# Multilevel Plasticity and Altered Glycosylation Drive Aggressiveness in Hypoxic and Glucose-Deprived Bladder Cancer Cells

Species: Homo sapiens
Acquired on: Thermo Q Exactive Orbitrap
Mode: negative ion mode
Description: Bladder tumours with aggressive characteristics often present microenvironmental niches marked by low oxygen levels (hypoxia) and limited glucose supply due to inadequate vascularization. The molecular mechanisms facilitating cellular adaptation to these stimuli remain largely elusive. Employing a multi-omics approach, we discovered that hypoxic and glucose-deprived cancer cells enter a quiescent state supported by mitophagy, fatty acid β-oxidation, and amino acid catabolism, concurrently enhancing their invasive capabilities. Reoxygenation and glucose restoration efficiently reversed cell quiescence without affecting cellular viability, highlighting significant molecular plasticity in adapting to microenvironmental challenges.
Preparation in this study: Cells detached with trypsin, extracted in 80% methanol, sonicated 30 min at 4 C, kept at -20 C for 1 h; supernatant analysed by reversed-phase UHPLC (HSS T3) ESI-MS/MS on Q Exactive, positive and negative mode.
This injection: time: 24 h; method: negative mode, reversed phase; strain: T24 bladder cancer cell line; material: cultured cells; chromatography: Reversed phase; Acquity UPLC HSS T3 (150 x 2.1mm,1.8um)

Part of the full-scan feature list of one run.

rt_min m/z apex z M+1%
0.04 295.894 7.5e4 - -
0.04 294.880 6.0e4 - -
0.06 248.913 6.7e4 - -
0.06 567.772 5.4e4 - -
0.08 358.974 7.3e4 - -
0.11 341.849 1.3e5 - -
0.13 322.864 6.8e4 - -
0.13 372.989 5.8e4 - -
0.13 168.931 5.5e4 - -
0.13 289.855 5.5e4 - -
0.15 435.821 6.2e4 - -
0.15 120.898 5.5e4 - -
0.15 175.873 5.3e4 - -
0.17 341.867 1.3e5 - -
0.17 236.930 5.3e4 - -
0.19 257.902 2.2e5 - -
0.19 222.926 7.0e4 - -
0.19 184.876 6.0e4 - -
0.19 296.841 5.5e4 - -
0.19 272.960 4.9e4 - -
0.22 155.897 2.9e5 - -
0.22 157.023 8.8e4 - -
0.22 174.964 7.8e4 - -
0.22 198.881 7.0e4 - -
0.22 174.950 6.2e4 - -
0.24 87.924 3.3e5 - -
0.24 195.888 1.7e5 - -
0.24 294.886 7.5e4 - -
0.24 273.868 6.8e4 - -
0.24 161.884 5.7e4 - -
0.24 233.880 5.0e4 - -
0.26 232.859 3.0e5 - -
0.26 238.916 1.4e5 - -
0.26 100.953 5.8e4 - -
0.26 256.839 5.4e4 - -
0.28 327.878 5.7e4 - -
0.28 443.771 5.3e4 - -
0.30 370.870 2.9e5 - -
0.30 203.937 1.3e5 - -
0.30 322.852 7.1e4 - -
